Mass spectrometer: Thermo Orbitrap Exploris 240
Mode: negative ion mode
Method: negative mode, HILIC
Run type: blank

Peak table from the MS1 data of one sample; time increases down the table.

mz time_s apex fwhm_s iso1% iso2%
197.093 251 1.3e4 10 - -
99.045 251 9.3e3 7 - -
357.155 253 4.9e4 5 - -
381.116 253 1.6e4 5 - -
178.903 254 1.2e4 28 - -
442.834 254 6.7e3 174 - -
246.904 256 4.2e3 34 - -
260.929 257 4.2e4 168 - -
136.983 257 1.1e4 174 - -
425.863 257 5.5e3 93 - -
360.888 259 5.6e4 170 - -
282.911 259 1.9e4 172 - -
422.852 259 4.5e3 112 - -
418.847 259 4.1e3 28 - -
341.873 259 3.9e3 39 - -
90.009 259 3.8e3 13 - -
156.944 259 3.5e3 13 - -
420.855 260 2.7e4 170 - -
228.958 260 1.7e4 96 - -
359.891 260 1.4e4 177 - -
259.932 260 1.0e4 167 - -
111.025 260 7.7e3 175 - -
419.859 260 6.6e3 171 - -
480.821 260 4.9e3 81 - -
459.839 260 4.4e3 95 - -
278.922 262 1.0e4 182 - -
254.907 262 9.4e3 169 - -
348.882 262 8.5e3 166 - -
331.878 262 5.9e3 70 - -
292.891 262 4.9e3 14 - -
281.914 262 4.5e3 164 - -
88.040 262 4.3e3 49 - -
235.932 262 4.2e3 127 - -
430.842 262 3.9e3 20 - -
423.873 262 3.4e3 10 - -
242.176 264 2.4e4 70 - -
188.935 264 7.0e3 17 - -
466.852 264 3.4e3 28 - -
460.847 265 9.6e3 166 - -
361.887 265 9.4e3 175 - -
347.886 265 3.6e3 11 - -
131.035 265 3.4e3 44 - -
526.819 267 7.0e3 42 - -
120.017 267 4.3e3 63 - -
198.032 267 3.5e3 57 - -
162.999 268 2.2e4 175 - -
220.179 268 1.1e4 175 - -
438.865 268 5.5e3 159 - -
406.868 268 5.5e3 55 - -
402.866 268 3.6e3 16 - -
402.898 268 3.6e3 19 - -
122.970 268 3.5e3 11 - -
426.859 270 1.9e4 180 - -
440.861 270 3.9e3 11 - -
335.111 271 2.0e4 11 - -
373.150 271 6.7e3 6 - -
486.826 271 4.4e3 33 - -
342.868 271 3.6e3 20 - -
295.907 271 3.6e3 27 - -
149.061 273 6.2e4 9 - -
504.837 273 5.2e3 119 - -
163.061 273 4.6e3 11 - -
121.016 275 1.2e4 14 - -
232.979 275 4.3e3 107 - -
364.872 275 3.8e3 44 - -
138.999 275 3.4e3 30 - -
366.876 275 3.4e3 20 - -
458.839 276 1.5e4 144 - -
103.040 278 4.2e3 30 - -
380.916 278 3.7e3 15 - -
361.870 281 6.6e3 58 - -
350.879 281 4.7e3 122 - -
375.865 281 3.8e3 27 - -
109.015 281 3.4e3 9 - -
196.937 282 5.6e3 159 - -
391.853 282 5.4e3 44 - -
524.829 282 5.2e3 111 - -
130.087 282 4.3e3 50 - -
233.084 282 3.5e3 11 - -
484.836 282 3.4e3 23 - -
520.813 284 4.6e3 134 - -
379.866 284 4.0e3 72 - -
319.899 285 3.1e4 170 - -
432.849 285 3.7e3 44 - -
121.016 287 1.1e4 295 - -
397.876 287 9.2e3 157 - -
381.862 287 5.1e3 85 - -
118.016 287 3.6e3 55 - -
414.846 288 5.6e3 156 - -
382.869 288 3.4e3 13 - -
179.038 290 2.6e4 52 - -
359.880 290 1.4e4 142 - -
310.902 290 4.6e3 92 - -
403.887 290 4.1e3 33 - -
285.218 290 3.9e3 86 - -
474.842 290 3.6e3 36 - -
137.991 290 3.5e3 82 - -
223.072 290 3.4e3 47 - -
145.027 292 4.2e3 72 - -
300.918 292 3.8e3 13 - -
222.933 293 6.9e3 157 - -
226.958 293 4.4e3 110 - -
414.875 295 7.8e3 124 - -
435.861 295 4.8e3 97 - -
381.362 295 4.0e3 33 - -
501.851 295 3.7e3 65 - -
99.045 295 3.5e3 16 - -
413.857 295 3.4e3 38 - -
439.876 296 4.4e3 130 - -
540.831 296 4.0e3 75 - -
418.847 296 4.0e3 14 - -
360.878 298 7.9e3 129 - -
371.112 298 4.4e3 49 - -
375.894 298 3.9e3 36 - -
278.936 300 4.0e3 96 - -
167.071 300 3.5e3 62 - -
379.909 301 7.6e3 149 - -
294.183 301 5.8e3 109 - -
436.828 301 5.8e3 164 - -
376.891 303 1.2e4 135 - -
281.903 303 9.0e3 169 - -
94.983 303 8.0e3 14 - -
502.847 303 7.1e3 157 - -
186.966 303 5.1e3 126 - -
156.944 303 3.4e3 14 - -
398.873 304 3.8e4 160 - -
221.936 304 1.1e4 154 - -
176.929 304 6.8e3 162 - -
293.179 306 3.9e4 104 - -
94.979 306 5.5e3 63 - -
261.928 306 5.0e3 122 - -
437.857 306 4.4e3 109 - -
462.854 307 7.5e3 154 - -
282.900 307 5.2e3 166 - -
335.873 309 4.6e3 156 - -
391.853 309 4.5e3 23 - -
374.854 309 4.4e3 51 - -
382.235 309 3.9e3 83 - -
144.066 309 3.4e3 19 - -
364.902 311 7.8e3 163 - -
194.940 312 1.0e5 14 - -
399.872 312 9.5e3 162 - -
263.947 312 7.6e3 166 - -
402.887 314 1.4e4 167 - -
464.862 314 5.1e3 154 - -
73.971 314 3.4e3 17 - -
233.085 314 3.3e3 30 - -
161.082 315 4.4e3 39 - -
121.031 315 4.2e3 14 - -
223.072 315 3.5e3 13 - -
322.893 317 1.0e4 169 - -
480.865 317 6.0e3 153 - -
304.936 318 4.2e3 134 - -
183.004 320 5.0e3 160 - -
341.873 320 4.1e3 22 - -
418.847 320 4.0e3 25 - -
119.008 322 4.9e3 162 - -
401.891 323 6.8e3 164 - -
457.843 323 4.4e3 95 - -
127.076 323 3.3e3 19 - -
296.877 325 7.0e3 166 - -
118.918 325 4.1e3 22 - -
252.078 325 3.9e3 120 - -
257.240 325 3.8e3 17 - -
341.924 325 3.7e3 37 - -
437.183 325 3.6e3 66 - -
442.879 325 3.4e3 26 - -
286.925 326 5.0e3 149 - -
214.189 326 3.7e3 24 - -
227.035 326 3.4e3 38 - -
99.045 328 3.9e3 19 - -
216.082 328 3.5e3 80 - -
194.940 329 9.7e4 14 - -
276.903 329 5.1e3 151 - -
536.817 331 4.3e3 78 - -
109.015 331 3.6e3 20 - -
294.982 332 4.5e3 141 - -
305.140 332 3.4e3 66 - -
324.910 334 1.1e4 164 - -
180.066 334 4.9e3 209 - -
194.940 337 9.2e4 85 - -
94.982 337 1.7e4 7 - -
301.932 337 8.2e3 146 - -
442.862 339 5.0e3 127 - -
424.869 341 8.2e3 164 - -
374.854 341 3.4e3 8 - -
186.158 342 3.4e3 17 - -
369.312 344 3.6e3 29 - -
110.036 346 9.6e3 30 - -
480.821 346 3.5e3 14 - -
301.967 346 3.4e3 21 - -
391.853 347 4.0e3 22 - -
403.887 347 3.6e3 45 - -
90.009 349 6.6e3 113 - -
163.026 349 4.4e3 71 - -
145.027 349 3.6e3 44 - -
258.975 351 4.4e3 148 - -
164.984 353 7.8e3 141 - -
188.935 353 4.1e3 62 - -
323.914 354 6.6e3 159 - -
